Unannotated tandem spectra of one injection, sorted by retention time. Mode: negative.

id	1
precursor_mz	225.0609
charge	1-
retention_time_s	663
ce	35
(178.9932 100%)

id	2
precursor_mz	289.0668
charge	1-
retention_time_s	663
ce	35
(243.0436 100%)

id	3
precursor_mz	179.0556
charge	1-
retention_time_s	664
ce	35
(160.9958 100%)
(89.0569 36%)
(143.1011 35%)
(119.0173 26%)
(130.9558 13%)
(113.0422 11%)
(159.0907 8%)
(87.0366 7%)
(149.0862 7%)
(117.0589 6%)

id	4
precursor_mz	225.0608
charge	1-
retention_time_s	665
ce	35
(178.9296 100%)

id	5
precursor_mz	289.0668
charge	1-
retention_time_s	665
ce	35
(243.0045 100%)

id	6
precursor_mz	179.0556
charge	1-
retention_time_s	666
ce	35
(161.0782 100%)
(143.0267 44%)
(89.0550 37%)
(118.9565 22%)
(86.9718 12%)
(135.0736 11%)
(113.0594 8%)
(130.9535 8%)
(159.0778 7%)
(101.1011 7%)

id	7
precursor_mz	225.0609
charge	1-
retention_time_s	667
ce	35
(179.0359 100%)

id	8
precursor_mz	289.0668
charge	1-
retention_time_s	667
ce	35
(243.0424 100%)

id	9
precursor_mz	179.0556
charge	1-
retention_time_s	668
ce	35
(160.9598 100%)
(143.0263 47%)
(89.0375 37%)
(119.0694 29%)
(131.0507 13%)
(87.0686 9%)
(135.1097 9%)
(149.1045 8%)
(113.1017 8%)
(106.9566 6%)

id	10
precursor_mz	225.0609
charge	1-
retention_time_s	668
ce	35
(179.0317 100%)

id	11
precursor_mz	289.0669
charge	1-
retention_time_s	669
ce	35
(243.0283 100%)

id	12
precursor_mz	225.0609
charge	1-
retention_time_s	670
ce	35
(179.0879 100%)

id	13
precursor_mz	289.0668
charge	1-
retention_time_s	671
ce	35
(243.0584 100%)

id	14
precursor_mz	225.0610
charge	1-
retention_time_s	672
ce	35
(179.0424 100%)

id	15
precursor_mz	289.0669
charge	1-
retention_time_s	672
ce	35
(243.1078 100%)

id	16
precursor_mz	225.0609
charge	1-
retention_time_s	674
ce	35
(179.0259 100%)

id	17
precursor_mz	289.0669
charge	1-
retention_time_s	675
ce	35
(243.0160 100%)

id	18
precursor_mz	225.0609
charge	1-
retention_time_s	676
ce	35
(179.0359 100%)

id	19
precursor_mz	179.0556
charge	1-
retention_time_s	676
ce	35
(161.0411 100%)
(143.0439 37%)
(89.0187 33%)
(119.0380 19%)
(87.1216 11%)
(113.1156 10%)
(131.1052 9%)
(158.9518 7%)
(135.0618 6%)
(117.1273 6%)

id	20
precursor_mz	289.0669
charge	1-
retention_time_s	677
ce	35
(243.0178 100%)

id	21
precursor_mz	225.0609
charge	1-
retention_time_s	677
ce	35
(178.9744 100%)

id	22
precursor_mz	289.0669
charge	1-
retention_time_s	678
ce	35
(243.0285 100%)

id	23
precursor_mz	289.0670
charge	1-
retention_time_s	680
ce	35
(243.0353 100%)

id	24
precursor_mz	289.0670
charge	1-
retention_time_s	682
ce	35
(243.0009 100%)

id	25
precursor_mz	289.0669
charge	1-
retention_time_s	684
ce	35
(243.0311 100%)

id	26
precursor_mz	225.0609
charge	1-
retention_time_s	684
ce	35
(178.9589 100%)

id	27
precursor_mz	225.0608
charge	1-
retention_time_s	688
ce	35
(179.0676 100%)

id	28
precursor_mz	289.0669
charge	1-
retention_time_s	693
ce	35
(242.9811 100%)

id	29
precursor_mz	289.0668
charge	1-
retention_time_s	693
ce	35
(243.0309 100%)

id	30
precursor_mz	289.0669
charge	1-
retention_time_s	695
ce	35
(243.1586 100%)

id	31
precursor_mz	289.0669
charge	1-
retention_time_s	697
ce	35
(243.0373 100%)

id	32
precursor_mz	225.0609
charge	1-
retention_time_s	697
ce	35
(178.9792 100%)

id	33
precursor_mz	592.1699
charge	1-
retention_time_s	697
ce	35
(347.8040 100%)
(207.0771 62%)
(304.1093 37%)

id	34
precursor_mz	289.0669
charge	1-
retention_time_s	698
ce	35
(243.0460 100%)

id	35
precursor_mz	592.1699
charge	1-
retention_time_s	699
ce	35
(347.9072 100%)
(207.0326 65%)
(304.0712 42%)
(347.2708 13%)
(270.0824 2%)

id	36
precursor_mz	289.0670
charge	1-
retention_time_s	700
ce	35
(243.0458 100%)

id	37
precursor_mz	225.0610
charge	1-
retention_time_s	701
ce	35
(179.0707 100%)

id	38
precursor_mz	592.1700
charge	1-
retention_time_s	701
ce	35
(347.9947 100%)
(207.0647 73%)
(304.0449 45%)
(347.3843 26%)

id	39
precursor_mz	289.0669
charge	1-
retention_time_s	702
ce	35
(243.0209 100%)

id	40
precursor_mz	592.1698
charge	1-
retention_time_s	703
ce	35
(347.8751 100%)
(207.1094 65%)
(304.0402 40%)
(347.2505 14%)
(270.2271 3%)

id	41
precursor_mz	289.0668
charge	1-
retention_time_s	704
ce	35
(242.9900 100%)

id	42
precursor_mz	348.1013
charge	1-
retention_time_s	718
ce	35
(207.0651 100%)
(304.1000 80%)

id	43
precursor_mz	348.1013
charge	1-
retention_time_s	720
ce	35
(207.0697 100%)
(304.0113 84%)
(212.9373 3%)

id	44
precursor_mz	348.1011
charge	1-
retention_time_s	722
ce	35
(207.0277 100%)
(304.1526 87%)
(213.1048 3%)

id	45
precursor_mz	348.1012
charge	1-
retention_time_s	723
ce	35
(207.0181 100%)
(304.1266 84%)
(213.1551 3%)

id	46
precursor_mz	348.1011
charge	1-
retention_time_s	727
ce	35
(207.1655 100%)
(304.0466 78%)

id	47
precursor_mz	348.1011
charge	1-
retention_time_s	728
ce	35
(207.0077 100%)
(304.0348 80%)

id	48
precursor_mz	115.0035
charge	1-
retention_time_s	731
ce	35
(71.0171 100%)

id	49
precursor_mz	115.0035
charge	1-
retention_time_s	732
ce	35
(71.0109 100%)

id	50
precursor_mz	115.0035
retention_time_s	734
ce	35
(70.9826 100%)

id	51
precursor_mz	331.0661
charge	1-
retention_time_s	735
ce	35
(193.0078 100%)
(211.0898 69%)
(169.0714 65%)
(271.1240 45%)
(313.1206 27%)
(241.1138 10%)
(125.0770 7%)
(167.1387 6%)
(223.1089 3%)
(183.0786 3%)

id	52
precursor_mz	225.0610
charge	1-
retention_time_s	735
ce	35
(178.9823 100%)

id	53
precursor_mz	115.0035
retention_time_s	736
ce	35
(71.0138 100%)

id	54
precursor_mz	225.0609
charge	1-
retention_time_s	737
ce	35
(178.9704 100%)

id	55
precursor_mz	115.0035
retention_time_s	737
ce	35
(71.0134 100%)

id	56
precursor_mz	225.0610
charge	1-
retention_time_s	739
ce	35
(178.9581 100%)

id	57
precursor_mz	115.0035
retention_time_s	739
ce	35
(70.9984 100%)

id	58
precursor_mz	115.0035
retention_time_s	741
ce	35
(71.0255 100%)

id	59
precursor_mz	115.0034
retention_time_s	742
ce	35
(71.0737 100%)

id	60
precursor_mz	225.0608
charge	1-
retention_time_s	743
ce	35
(178.9896 100%)

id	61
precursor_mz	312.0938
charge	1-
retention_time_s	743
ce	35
(265.8888 100%)
(134.0772 51%)

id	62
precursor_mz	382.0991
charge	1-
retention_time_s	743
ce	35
(114.9560 100%)
(247.0993 7%)

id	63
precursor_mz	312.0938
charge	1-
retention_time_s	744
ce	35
(265.9651 100%)
(134.0559 60%)
(265.3621 21%)

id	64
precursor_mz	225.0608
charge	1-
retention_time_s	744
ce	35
(178.9856 100%)

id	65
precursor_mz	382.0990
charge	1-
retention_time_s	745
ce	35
(114.9716 100%)
(247.0271 8%)

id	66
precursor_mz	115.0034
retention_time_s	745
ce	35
(71.0063 100%)

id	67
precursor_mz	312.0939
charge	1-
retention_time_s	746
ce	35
(265.8776 100%)
(134.0692 49%)

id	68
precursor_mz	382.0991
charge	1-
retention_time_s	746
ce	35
(114.9917 100%)
(247.1191 16%)
(335.9789 2%)

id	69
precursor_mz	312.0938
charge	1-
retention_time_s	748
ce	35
(266.0140 100%)
(134.0669 60%)
(265.3987 22%)

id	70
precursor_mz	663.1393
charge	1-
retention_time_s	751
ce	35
(330.9813 100%)
(271.1118 2%)

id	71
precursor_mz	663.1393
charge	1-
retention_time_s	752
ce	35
(331.0337 100%)
(332.1372 49%)

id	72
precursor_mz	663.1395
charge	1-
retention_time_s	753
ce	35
(331.0693 100%)
(271.0908 2%)

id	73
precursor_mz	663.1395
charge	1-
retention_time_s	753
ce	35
(331.0363 100%)
(332.0958 2%)

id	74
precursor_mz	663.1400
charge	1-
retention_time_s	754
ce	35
(331.0353 100%)

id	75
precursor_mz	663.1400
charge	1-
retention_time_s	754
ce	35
(331.0882 100%)
(332.1658 6%)

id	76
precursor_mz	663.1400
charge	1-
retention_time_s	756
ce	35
(331.1095 100%)
(271.1569 2%)

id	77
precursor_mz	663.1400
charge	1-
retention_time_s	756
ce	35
(331.0219 100%)
(332.0592 7%)

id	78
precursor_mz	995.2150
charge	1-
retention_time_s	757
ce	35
(976.9412 100%)

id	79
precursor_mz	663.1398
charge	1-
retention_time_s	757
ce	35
(331.0151 100%)

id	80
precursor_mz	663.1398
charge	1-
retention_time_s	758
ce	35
(331.0320 100%)
(332.1429 7%)

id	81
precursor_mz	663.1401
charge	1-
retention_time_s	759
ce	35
(331.0505 100%)
(271.0193 2%)

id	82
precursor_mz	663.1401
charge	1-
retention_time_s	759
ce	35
(331.0406 100%)
(332.0560 6%)

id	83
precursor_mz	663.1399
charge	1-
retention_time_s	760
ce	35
(331.0147 100%)

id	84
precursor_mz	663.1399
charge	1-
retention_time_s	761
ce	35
(331.0496 100%)
(332.0405 5%)

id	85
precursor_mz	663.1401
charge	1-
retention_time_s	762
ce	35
(331.0399 100%)
(271.1135 2%)

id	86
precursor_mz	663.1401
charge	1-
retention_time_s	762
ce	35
(331.0427 100%)
(332.0755 7%)

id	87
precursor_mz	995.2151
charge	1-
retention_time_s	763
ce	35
(977.0898 100%)

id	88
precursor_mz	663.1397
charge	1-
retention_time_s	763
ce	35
(331.0670 100%)
(271.1079 2%)

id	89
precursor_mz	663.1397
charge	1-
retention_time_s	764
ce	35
(331.0526 100%)
(332.1577 5%)

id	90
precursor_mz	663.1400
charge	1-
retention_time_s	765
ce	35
(331.0583 100%)

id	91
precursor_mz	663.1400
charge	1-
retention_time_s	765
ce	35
(331.0959 100%)

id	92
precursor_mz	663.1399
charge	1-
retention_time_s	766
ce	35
(331.0339 100%)
(271.1278 3%)

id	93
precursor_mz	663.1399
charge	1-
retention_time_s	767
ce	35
(331.0941 100%)
(332.0701 4%)

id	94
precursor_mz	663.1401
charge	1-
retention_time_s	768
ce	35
(331.0268 100%)

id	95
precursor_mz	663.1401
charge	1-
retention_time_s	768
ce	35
(331.0796 100%)
(332.1732 3%)

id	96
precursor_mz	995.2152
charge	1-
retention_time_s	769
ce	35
(381.3660 100%)
(709.8406 68%)

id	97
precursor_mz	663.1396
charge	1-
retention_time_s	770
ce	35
(331.0467 100%)
(271.0934 2%)

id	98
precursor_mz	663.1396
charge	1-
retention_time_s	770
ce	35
(331.0355 100%)
(332.0452 41%)

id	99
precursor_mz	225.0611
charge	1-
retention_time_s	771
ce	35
(178.9676 100%)

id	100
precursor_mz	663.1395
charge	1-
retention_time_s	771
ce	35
(331.0397 100%)
(271.0915 2%)

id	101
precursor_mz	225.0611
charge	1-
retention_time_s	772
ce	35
(179.0936 100%)

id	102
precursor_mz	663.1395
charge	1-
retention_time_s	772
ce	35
(330.9963 100%)
(332.1455 99%)
(628.1999 3%)
(192.9276 3%)
(601.6745 2%)

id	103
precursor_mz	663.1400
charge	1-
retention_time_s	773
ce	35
(331.0535 100%)
(271.0595 2%)

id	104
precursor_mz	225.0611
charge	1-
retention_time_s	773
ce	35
(178.9987 100%)

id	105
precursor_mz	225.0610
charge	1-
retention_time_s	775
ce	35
(178.9716 100%)

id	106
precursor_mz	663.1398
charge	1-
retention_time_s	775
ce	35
(331.1019 100%)

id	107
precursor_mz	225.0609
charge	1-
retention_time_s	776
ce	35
(179.0456 100%)

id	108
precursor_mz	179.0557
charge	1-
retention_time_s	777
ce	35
(161.0444 100%)
(143.0939 40%)
(88.9607 40%)
(119.0244 19%)
(113.1114 11%)
(87.0758 11%)
(131.0394 10%)
(135.0306 9%)
(159.0570 7%)
(148.9807 5%)

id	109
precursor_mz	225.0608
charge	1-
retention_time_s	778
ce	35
(178.9476 100%)

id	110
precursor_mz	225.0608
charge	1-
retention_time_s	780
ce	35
(178.9830 100%)

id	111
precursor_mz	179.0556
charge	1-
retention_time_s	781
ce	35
(160.9791 100%)
(143.0457 39%)
(89.0662 35%)
(118.9580 24%)
(130.9338 13%)
(159.0345 12%)
(135.0541 8%)
(113.1176 8%)
(87.0598 7%)
(101.0625 7%)

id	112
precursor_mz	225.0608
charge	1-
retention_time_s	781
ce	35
(178.9255 100%)

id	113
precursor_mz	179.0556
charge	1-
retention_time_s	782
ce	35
(161.0530 100%)
(143.0750 52%)
(88.9508 46%)
(119.0228 23%)
(87.0901 19%)
(130.9997 14%)
(135.0626 12%)
(113.0647 9%)
(159.0427 9%)
(149.0197 8%)

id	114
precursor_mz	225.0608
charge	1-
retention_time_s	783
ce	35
(178.9851 100%)

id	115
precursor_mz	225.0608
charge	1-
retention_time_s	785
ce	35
(179.0473 100%)

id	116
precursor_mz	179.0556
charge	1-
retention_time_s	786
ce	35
(161.0900 100%)
(143.0246 46%)
(89.0838 46%)
(119.0790 20%)
(131.0115 12%)
(112.9480 9%)
(135.0644 9%)
(149.0455 7%)
(125.0240 6%)
(117.0864 6%)

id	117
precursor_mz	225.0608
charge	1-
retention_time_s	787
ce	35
(179.1002 100%)

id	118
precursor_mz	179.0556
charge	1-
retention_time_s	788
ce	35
(161.0900 100%)
(143.0259 48%)
(89.0480 34%)
(118.9679 18%)
(130.9828 11%)
(87.0769 9%)
(113.0587 7%)
(135.0201 7%)
(101.0391 7%)
(158.9565 6%)

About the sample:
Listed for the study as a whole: Jatropha curcas, blank sample
Acquired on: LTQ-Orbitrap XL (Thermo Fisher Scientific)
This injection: organism: Jatropha curcas; dev stage: stage 2; isolate: KDRI2022_SE15_JC0002; tissue: fruit
Title: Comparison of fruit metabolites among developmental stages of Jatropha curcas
